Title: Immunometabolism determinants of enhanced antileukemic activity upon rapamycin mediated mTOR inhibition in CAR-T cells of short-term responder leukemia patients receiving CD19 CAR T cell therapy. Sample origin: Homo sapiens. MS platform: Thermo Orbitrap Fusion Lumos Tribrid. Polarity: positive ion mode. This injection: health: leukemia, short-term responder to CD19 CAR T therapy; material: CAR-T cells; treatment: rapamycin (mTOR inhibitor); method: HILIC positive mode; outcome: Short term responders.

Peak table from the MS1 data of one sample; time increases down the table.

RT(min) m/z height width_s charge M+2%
0.90 83.0604 2.0e6 5 - -
0.90 121.9661 1.5e6 3 - -
0.94 475.2969 2.4e6 3 1 -
0.95 125.1073 2.7e6 5 - -
0.96 122.0964 4.7e6 49 - -
0.98 663.4534 6.4e6 4 1 12
0.98 610.1840 5.8e6 3 1 37
0.98 684.2025 2.8e6 4 1 45
0.98 680.4797 1.8e6 3 1 23
0.98 536.1653 2.8e7 4 1 31
0.98 621.3104 2.1e6 4 1 -
0.98 503.1075 2.0e6 3 1 23
0.98 519.1387 1.8e6 3 1 27
0.99 144.9822 6.2e7 16 1 44
0.99 581.2426 5.0e6 5 1 6
0.99 121.9662 2.4e6 9 - -
0.99 70.8127 2.2e6 4 - -
0.99 355.0699 1.5e6 6 1 -
1.00 637.3053 1.5e8 5 1 8
1.00 654.3317 1.0e8 5 1 8
1.00 70.8115 3.9e6 5 - -
1.00 72.7033 2.8e6 5 - -
1.02 531.2739 2.9e6 5 1 -
1.03 83.0603 2.0e6 9 - -
1.04 399.2505 2.8e7 3 1 3
1.04 700.3731 4.2e6 5 1 9
1.04 695.3579 2.2e6 6 1 -
1.05 683.3466 9.8e6 5 1 10
1.05 369.3514 4.4e6 3 1 -
1.05 267.1721 4.0e6 3 1 -
1.05 525.1798 3.9e6 3 1 -
1.05 542.2064 2.9e6 3 1 -
1.05 210.9930 2.7e6 4 - -
1.05 313.1202 2.5e6 3 1 -
1.05 690.4570 2.0e6 3 1 -
1.05 648.6281 1.9e6 3 1 12
1.05 674.4619 1.6e6 3 1 -
1.06 369.1823 3.8e6 3 1 -
1.06 386.2090 3.3e6 3 1 -
1.06 706.4518 2.4e6 4 1 -
1.06 630.6178 2.0e6 3 1 10
1.06 673.2813 1.7e6 3 1 33
1.07 338.3418 1.2e7 4 1 2
1.07 244.1908 8.1e6 3 1 -
1.07 477.1800 8.1e6 3 1 -
1.07 198.1852 4.0e6 3 1 -
1.07 494.2066 3.8e6 3 1 -
1.07 95.0855 2.5e6 2 - -
1.07 91.0542 2.4e6 2 - -
1.08 458.4203 2.6e7 5 1 5
1.08 226.1803 2.0e7 3 1 -
1.08 228.1959 1.7e7 3 1 -
1.08 485.2895 1.2e7 3 1 7
1.08 520.5084 1.2e7 3 1 7
1.08 502.3162 1.0e7 3 1 6
1.08 209.1536 9.7e6 3 1 -
1.08 538.5192 6.7e6 3 1 -
1.08 208.1696 3.9e6 3 1 -
1.08 191.1431 3.9e6 3 1 -
1.08 399.3468 3.8e6 3 1 64
1.08 173.1325 3.8e6 3 1 -
1.08 259.1693 2.7e6 4 1 -
1.08 163.1481 2.5e6 3 1 -
1.08 671.3584 2.1e6 3 1 -
1.08 136.0617 2.1e6 5 - -
1.08 124.0869 1.8e6 11 - -
1.08 264.2686 1.7e6 3 - -
1.08 133.1012 1.5e6 3 - -
1.09 325.3102 2.6e6 3 1 -
1.09 434.3839 2.5e6 3 1 -
1.09 354.3367 1.8e6 4 1 -
1.10 341.3050 4.6e7 3 1 3
1.10 359.3156 4.3e7 3 1 3
1.10 376.3420 2.6e7 3 1 3
1.10 430.3891 1.2e7 5 1 4
1.10 267.2684 5.8e6 3 1 -
1.10 381.2975 2.7e6 3 1 -
1.10 285.2790 1.6e6 3 - -
1.11 352.3211 3.3e6 5 1 -
1.11 257.0574 3.1e6 4 1 -
1.11 274.0841 2.6e6 4 1 -
1.12 313.2739 3.2e6 3 1 -
1.12 331.2845 2.7e6 3 1 -
1.12 83.0603 2.0e6 4 - -
1.12 348.3109 1.6e6 3 - -
1.13 416.3523 5.0e6 4 1 -
1.13 336.3262 2.5e6 4 1 -
1.13 628.1837 1.8e6 3 1 -
1.13 528.2747 1.6e6 5 - -
1.14 355.2843 6.3e7 3 1 3
1.14 390.3214 1.8e7 3 1 -
1.14 373.2947 1.5e7 3 1 -
1.14 299.2583 2.6e6 3 1 -
1.14 136.0618 2.1e6 6 - -
1.14 253.2527 1.8e6 3 1 -
1.15 395.2768 2.8e6 3 1 -
1.16 415.2117 2.4e8 3 1 4
1.16 207.1591 8.7e6 3 1 -
1.16 437.1933 7.4e6 3 1 -
1.16 295.1178 2.7e6 3 1 -
1.16 327.2531 2.5e6 3 1 -
1.16 73.0648 1.7e6 3 - -
1.17 432.2380 8.9e7 3 1 4
1.17 240.1807 4.5e7 3 1 1
1.17 119.0855 2.6e7 3 1 -
1.17 473.2644 1.4e7 3 1 6
1.17 281.1385 1.2e7 3 1 -
1.17 135.0804 7.7e6 3 1 -
1.17 223.1542 5.5e6 3 1 -
1.17 91.0542 5.4e6 4 1 -
1.17 122.0964 4.6e6 14 - -
1.17 357.3000 3.4e6 3 1 -
1.17 397.2009 2.7e6 3 1 -
1.17 107.0855 2.5e6 4 1 -
1.17 74.0964 2.0e6 11 - -
1.17 460.2693 1.9e6 3 1 -
1.17 133.0648 1.6e6 4 - -
1.17 387.1804 1.9e7 2 1 -
1.17 404.2068 9.5e6 2 1 -
1.17 105.0699 3.8e6 3 - -
1.17 297.1336 3.0e6 4 1 -
1.17 118.0651 2.1e6 8 - -
1.18 387.1930 9.6e7 2 1 3
1.18 102.1277 1.7e7 40 - -
1.18 284.2069 1.5e7 2 1 -
1.18 404.2199 1.0e7 2 1 -
1.18 331.1306 7.3e6 2 - -
1.18 474.4152 3.6e6 3 1 -
1.19 415.3418 2.6e6 3 - -
1.19 446.3841 1.9e6 3 1 -
1.20 810.5995 3.2e7 3 1 -
1.20 782.5688 2.2e7 4 1 -
1.20 808.5844 2.2e7 3 1 -
1.20 768.5898 7.8e6 3 1 -
1.20 834.5997 7.6e6 3 1 -
1.20 814.6298 6.4e6 3 1 15
1.20 806.5689 6.3e6 4 1 -
1.20 836.6143 6.1e6 3 1 -
1.20 744.5903 6.0e6 4 1 -
1.20 794.6049 6.0e6 3 1 -
1.20 796.6203 5.1e6 3 1 25
1.20 766.5739 4.9e6 3 1 -
1.20 832.5840 3.9e6 3 1 -
1.20 792.5896 3.6e6 3 1 -
1.20 770.6037 3.4e6 3 1 -
1.20 577.5190 3.3e6 4 1 -
1.20 772.6208 3.2e6 4 1 -
1.20 550.6285 3.0e6 3 1 -
1.20 339.2893 2.5e6 5 1 -
1.20 774.6365 2.5e6 3 1 -
1.20 780.5527 2.0e6 4 1 -
1.21 760.5847 8.4e7 5 1 13
1.21 786.6000 4.9e7 4 1 -
1.21 788.6144 3.0e7 5 1 12
1.21 784.5837 1.8e7 4 1 -
1.21 746.6057 1.1e7 5 1 11
1.21 718.5745 7.7e6 5 1 -
1.21 774.5993 4.5e6 4 1 13
1.21 776.5585 2.3e6 3 1 -
1.21 716.5585 2.3e6 5 1 -
1.21 778.5732 1.9e6 4 1 -
1.21 800.6153 1.8e6 3 1 -
1.21 796.5825 1.7e6 5 1 -
1.22 758.5690 1.6e7 5 1 -
1.22 724.5275 9.5e6 5 1 22
1.22 752.5581 6.7e6 4 1 -
1.22 750.5424 6.1e6 4 1 -
1.22 184.0734 3.2e6 5 - -
1.22 748.5274 3.2e6 4 1 -
1.22 772.5838 2.9e6 4 1 -
1.22 792.5526 2.8e6 4 1 -
1.22 794.5671 2.4e6 5 1 -
1.22 84.5092 2.1e6 5 - -
1.23 732.5537 2.3e7 5 1 -
1.23 734.5685 1.9e7 5 1 11
1.23 706.5379 1.1e7 5 1 9
1.23 768.5528 7.8e6 6 1 29
1.23 746.5686 7.5e6 6 1 26
1.23 744.5533 4.8e6 5 1 -
1.23 692.5583 3.3e6 5 1 17
1.23 766.5370 3.2e6 5 1 -
1.23 720.5887 2.7e6 5 1 -
1.23 702.5429 2.7e6 5 1 -
1.23 690.5432 2.3e6 5 1 -
1.24 720.5528 2.8e6 5 1 19
1.24 718.5378 2.7e6 6 1 -
1.24 114.0912 2.0e6 2 - -
1.26 75.0440 9.4e6 9 - -
1.26 384.3836 1.9e6 4 1 -
1.27 332.3312 2.1e6 5 1 -
1.28 124.0869 1.6e6 4 - -
1.29 130.1590 3.1e6 5 1 -
1.29 811.6684 1.7e6 5 1 -
1.30 813.6836 8.0e6 5 1 24
1.30 83.0603 2.1e6 9 - -
1.30 136.0617 1.8e6 3 - -
1.30 256.2999 1.8e6 6 1 -
1.31 202.2165 3.5e6 6 1 -
1.32 731.6059 2.3e6 5 1 22
1.33 102.1277 3.2e7 25 1 -
1.34 703.5746 2.9e7 5 1 24
1.34 186.2217 3.7e6 11 1 -
1.35 114.0913 8.4e6 14 1 -
1.35 181.0261 2.3e6 7 1 -
1.36 136.0617 2.5e6 32 - -
1.36 83.0603 2.3e6 9 - -
1.37 125.1073 5.4e6 9 1 -
1.38 124.0869 2.7e6 9 1 -
1.45 79.0212 7.6e6 4 - -
1.48 122.0964 5.5e6 10 - -
1.49 124.0869 2.5e6 3 - -
1.50 79.0212 1.5e7 4 - -
1.52 83.0603 2.4e6 10 - -
1.59 122.0964 7.4e6 5 1 -
1.59 288.2536 2.6e6 344 1 -
1.60 124.0869 3.1e6 24 - -
1.66 83.0603 2.1e6 13 - -
1.76 102.1277 1.9e7 5 - -
1.79 79.0212 5.0e7 3 1 5
1.82 195.1227 3.5e6 6 1 -
1.83 79.0212 3.1e7 6 - -
1.83 226.1803 2.0e6 6 1 -
1.83 244.1909 1.5e6 6 1 -
1.84 151.0965 4.8e6 5 1 -
1.84 125.1072 4.5e6 4 1 -
1.85 103.1310 1.8e6 19 - -
1.88 123.0553 9.0e7 5 1 -
1.95 136.0617 2.4e6 28 - -
1.97 83.0603 2.1e6 8 - -
1.98 124.0869 2.4e6 13 - -
2.06 125.1073 3.0e6 9 - -
2.09 125.1073 2.9e6 3 - -
2.09 83.0603 2.1e6 9 - -
2.12 124.0869 2.1e6 11 - -
2.16 125.1073 2.8e6 4 - -
2.20 103.1310 2.2e6 22 - -
2.37 124.0869 2.2e6 6 - -
2.39 122.0964 4.5e6 42 - -
2.39 121.9661 1.6e6 9 - -
2.41 124.0869 2.2e6 3 - -
2.43 136.0618 2.1e6 24 - -
2.44 103.1310 2.5e6 9 - -
2.45 125.1073 3.1e6 17 - -
2.50 121.9661 1.7e6 17 - -
2.50 103.9553 1.7e6 13 - -
2.52 103.1310 2.5e6 5 1 -
2.54 192.1594 1.7e7 17 1 -
2.54 125.1073 3.1e6 13 - -
2.57 103.1310 2.6e6 2 - -
2.58 122.0964 4.6e6 18 - -
2.62 103.1310 2.4e6 2 - -
2.65 229.0038 2.2e6 222 - -
2.69 170.0812 9.5e6 17 1 -
2.71 298.0971 1.6e6 12 1 5
2.78 124.0869 2.1e6 5 - -
2.79 208.1544 1.8e6 16 - -
2.80 122.0964 4.4e6 9 - -
2.81 103.1310 2.8e6 13 - -
2.88 136.0617 2.1e6 3 - -
2.91 102.1277 4.1e7 72 1 -
2.92 338.3418 4.1e6 118 - -
2.92 103.1310 2.6e6 12 - -
2.96 83.0603 2.2e6 20 - -
3.00 136.0617 1.7e6 2 - -
3.02 577.5188 1.6e6 13 1 10
3.02 121.9661 1.6e6 5 - -
3.04 252.0198 1.0e7 227 - -
3.04 103.1310 2.9e6 9 - -
3.04 136.0618 1.7e6 15 - -
3.05 122.0964 4.6e6 77 - -
3.05 210.9931 3.6e6 226 - -
3.05 125.1073 3.0e6 26 - -
3.05 130.1590 2.5e6 50 - -
3.11 121.9661 1.6e6 6 - -
3.14 124.0869 2.2e6 17 - -
3.15 125.1073 3.1e6 24 - -
3.15 83.0603 2.2e6 33 - -
3.22 124.0869 2.2e6 5 - -
3.22 121.9661 1.5e6 9 - -
3.26 102.1277 4.2e7 19 1 -
3.27 103.1310 2.9e6 11 - -
3.27 124.0869 2.2e6 3 - -
3.31 103.1310 2.8e6 3 - -
3.38 102.1277 4.1e7 4 - -
3.50 124.0869 2.2e6 6 - -
3.51 103.1310 2.9e6 9 - -
3.54 103.9553 1.6e6 60 - -
3.60 121.9661 1.6e6 3 - -
3.61 124.0869 2.2e6 5 - -
3.62 103.1310 3.0e6 7 - -
3.62 125.1073 2.9e6 11 - -
3.72 121.9661 1.6e6 2 - -
3.73 124.0869 2.1e6 8 - -
3.77 74.0964 5.9e6 5 - -
3.80 121.9661 1.6e6 5 - -
3.82 125.1073 2.9e6 4 - -
3.83 760.5844 2.8e6 18 1 -
3.87 124.0869 2.2e6 10 - -
3.90 102.1277 4.1e7 2 1 -
3.94 103.1310 3.1e6 6 - -
3.96 74.0964 6.4e6 5 - -
4.02 124.0869 2.4e6 8 - -
4.03 102.1277 4.6e7 12 - -
4.06 86.0600 1.8e6 5 - -
4.12 144.9822 7.1e7 134 1 46
4.12 124.0869 2.3e6 15 - -
4.12 121.9661 2.1e6 7 - -
4.12 103.9553 1.9e6 42 - -
4.16 74.0964 7.5e6 13 - -
4.28 130.1590 1.8e6 33 - -
4.29 102.1277 4.5e7 3 1 -
4.29 125.1073 3.0e6 31 - -
4.30 74.0964 8.1e6 9 - -
4.30 83.0603 2.2e6 49 - -
4.31 103.1312 3.4e6 4 - -
4.41 124.0869 2.2e6 6 - -
4.42 74.0964 8.2e6 3 - -
4.42 103.1310 3.2e6 12 - -
4.42 125.1073 3.0e6 6 - -
4.45 74.0964 8.6e6 8 - -
4.49 125.1073 2.9e6 12 - -
4.51 124.0869 2.4e6 11 - -
4.56 74.0964 8.9e6 6 - -
4.60 122.0964 4.5e6 18 - -
4.60 83.0603 2.0e6 13 - -
4.60 74.0964 9.3e6 8 - -
4.63 102.1278 4.5e7 3 1 -
4.67 124.0869 2.2e6 5 - -
4.68 125.1073 2.8e6 3 - -
4.73 83.0603 2.1e6 8 - -
4.75 74.0964 9.8e6 7 - -
4.75 125.1073 2.9e6 8 - -
4.78 102.1278 4.7e7 3 - -
4.80 124.0869 2.3e6 12 - -
4.81 74.0964 1.0e7 6 - -
4.81 130.1590 1.8e6 15 - -
4.87 125.1073 2.9e6 4 - -
4.92 102.1277 5.1e7 2 - -
4.93 74.0964 1.2e7 5 - -
4.96 122.0964 4.6e6 26 - -
4.96 125.1073 3.0e6 13 - -
4.96 766.5742 1.9e6 13 1 -
4.97 83.0603 2.1e6 7 - -
5.01 74.0964 1.1e7 5 - -
5.01 124.0869 2.2e6 9 - -
5.05 130.1590 2.0e6 3 - -
5.06 102.1278 5.6e7 3 1 -
5.07 124.0869 2.0e6 5 - -
5.07 834.5999 1.8e6 18 1 -
5.11 74.0964 1.1e7 2 - -
5.11 125.1073 2.9e6 3 - -
5.12 810.5998 8.5e6 15 1 -
5.12 103.1310 4.0e6 10 - -
5.12 124.0869 2.3e6 2 - -
5.13 808.5847 5.9e6 16 1 -
5.16 102.1277 6.1e7 30 - -
5.16 114.0662 1.6e7 2 - -
5.17 130.1590 2.0e6 12 - -
5.18 114.0661 1.7e7 3 - -
5.19 806.5693 1.8e6 13 1 -
5.20 74.0964 1.2e7 13 1 -
5.20 122.0964 4.6e6 17 - -
5.20 124.0869 2.2e6 4 - -
5.20 83.0603 2.1e6 12 - -
5.24 114.0661 2.0e7 4 - -
5.24 124.0869 2.3e6 3 - -
5.24 768.5901 2.1e6 17 1 -
5.25 744.5903 1.7e6 17 - -
5.28 752.5582 3.7e6 20 1 -
5.29 125.1073 2.9e6 5 - -
5.29 121.9661 1.7e6 5 - -
5.30 124.0869 2.1e6 3 - -
5.31 814.6302 1.5e6 22 1 27
5.33 782.5692 7.3e6 15 1 -
5.33 103.1310 3.7e6 16 - -
5.33 812.6136 2.7e6 25 1 -
5.33 124.0869 2.1e6 3 - -
5.33 130.1590 2.0e6 6 - -
5.35 125.1073 2.8e6 5 - -
5.37 83.0603 2.3e6 3 - -
5.38 124.0869 2.0e6 3 - -
5.39 750.5426 2.3e6 30 - -
5.39 748.5273 1.9e6 15 1 -
5.41 114.0662 2.5e7 3 1 -
5.41 74.0964 1.3e7 8 1 -
5.41 130.1590 1.9e6 4 - -
5.43 114.0661 2.4e7 10 1 -
5.45 83.0603 2.2e6 9 1 -
5.46 130.1590 2.0e6 9 - -
5.47 114.0662 2.1e7 4 - -
5.47 786.6000 1.5e7 19 1 -
5.47 121.9661 1.5e6 4 - -
5.48 74.0964 1.3e7 2 - -
5.48 788.6144 9.3e6 19 1 13
5.48 125.1073 3.0e6 6 - -
5.49 124.0869 2.1e6 5 1 -
5.51 122.0964 4.8e6 6 - -
5.53 724.5275 5.4e6 16 1 -
5.53 784.5839 5.1e6 21 1 -
5.54 125.1073 2.7e6 6 - -
